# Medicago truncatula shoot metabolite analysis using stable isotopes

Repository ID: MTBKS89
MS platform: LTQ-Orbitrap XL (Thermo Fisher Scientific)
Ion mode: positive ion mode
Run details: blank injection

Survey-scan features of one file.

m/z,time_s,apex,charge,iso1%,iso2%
577.199,2091,9.0e3,-,-,-
359.207,2091,8.9e3,-,-,-
333.204,2091,8.9e3,-,-,-
302.196,2093,2.6e4,-,-,-
316.212,2093,1.2e4,-,-,-
271.154,2093,1.1e4,-,-,-
301.165,2093,9.7e3,-,-,-
552.338,2093,9.0e3,-,-,-
404.228,2093,8.3e3,-,-,-
815.563,2093,8.0e3,-,-,-
332.243,2096,1.1e4,-,-,-
724.521,2096,1.0e4,-,-,-
271.209,2096,9.3e3,-,-,-
411.770,2096,9.0e3,-,-,-
390.212,2096,8.9e3,-,-,-
388.233,2096,8.1e3,-,-,-
437.244,2098,2.0e4,2,47,-
367.209,2098,1.5e4,-,-,-
287.149,2098,1.1e4,-,-,-
251.128,2098,1.1e4,-,-,-
139.112,2098,9.2e3,-,-,-
283.225,2098,8.4e3,-,-,-
396.227,2098,7.7e3,-,-,-
307.152,2101,1.2e4,-,-,-
283.191,2101,1.1e4,-,-,-
424.254,2101,8.0e3,-,-,-
382.247,2103,1.4e4,-,-,-
285.170,2103,1.3e4,-,-,-
395.204,2103,8.6e3,-,-,-
237.170,2106,1.0e4,-,-,-
299.185,2106,8.5e3,-,-,-
267.159,2108,1.5e4,-,-,-
414.757,2108,1.4e4,-,-,-
363.201,2108,1.1e4,-,-,-
582.608,2108,9.6e3,-,-,-
293.136,2108,9.5e3,-,-,-
577.097,2108,9.4e3,-,-,-
223.154,2108,8.9e3,-,-,-
427.194,2108,8.7e3,-,-,-
120.015,2108,8.6e3,-,-,-
485.288,2108,8.5e3,-,-,-
747.517,2108,8.3e3,-,-,-
583.611,2108,8.3e3,-,-,-
817.579,2108,8.3e3,-,-,-
341.196,2108,7.9e3,-,-,-
735.481,2110,9.5e3,-,-,-
319.285,2110,9.1e3,-,-,-
211.169,2110,8.6e3,-,-,-
801.090,2110,7.8e3,-,-,-
141.091,2113,2.2e4,-,-,-
155.107,2113,1.9e4,-,-,-
185.116,2113,1.0e4,-,-,-
377.739,2113,1.0e4,-,-,-
109.101,2113,9.8e3,-,-,-
873.481,2113,9.5e3,-,-,-
457.241,2113,9.0e3,-,-,-
197.154,2113,8.2e3,-,-,-
221.637,2115,8.7e3,-,-,-
722.497,2115,8.2e3,-,-,-
417.246,2118,3.2e4,-,-,-
834.522,2118,1.1e4,-,-,-
200.275,2120,1.4e4,-,-,-
395.264,2120,9.4e3,-,-,-
232.170,2120,9.0e3,-,-,-
212.100,2120,8.4e3,-,-,-
202.014,2120,7.9e3,-,-,-
200.184,2123,9.0e3,-,-,-
775.662,2125,1.1e4,-,-,-
402.249,2125,9.8e3,-,-,-
466.293,2125,9.6e3,-,-,-
290.196,2125,8.6e3,-,-,-
582.377,2128,2.7e4,-,-,-
404.319,2128,2.5e4,-,-,-
123.092,2128,1.7e4,-,-,-
768.566,2128,1.1e4,-,-,-
854.566,2128,1.1e4,-,-,-
332.243,2128,9.6e3,-,-,-
446.275,2128,9.3e3,-,-,-
169.122,2128,9.2e3,-,-,-
550.323,2128,9.1e3,-,-,-
832.241,2128,8.7e3,-,-,-
418.299,2130,1.9e4,-,-,-
506.296,2130,9.5e3,-,-,-
343.212,2130,9.0e3,-,-,-
476.286,2130,8.9e3,-,-,-
388.270,2130,8.9e3,-,-,-
585.618,2130,8.7e3,-,-,-
311.186,2130,8.2e3,-,-,-
712.490,2130,7.9e3,-,-,-
422.239,2133,1.1e4,-,-,-
851.548,2133,1.1e4,-,-,-
444.299,2133,1.0e4,-,-,-
360.202,2133,1.0e4,-,-,-
220.935,2133,1.0e4,-,-,-
436.309,2133,1.0e4,-,-,-
774.658,2133,8.5e3,-,-,-
482.260,2133,8.5e3,-,-,-
348.238,2135,9.1e3,-,-,-
528.302,2135,8.9e3,-,-,-
227.175,2138,9.0e3,-,-,-
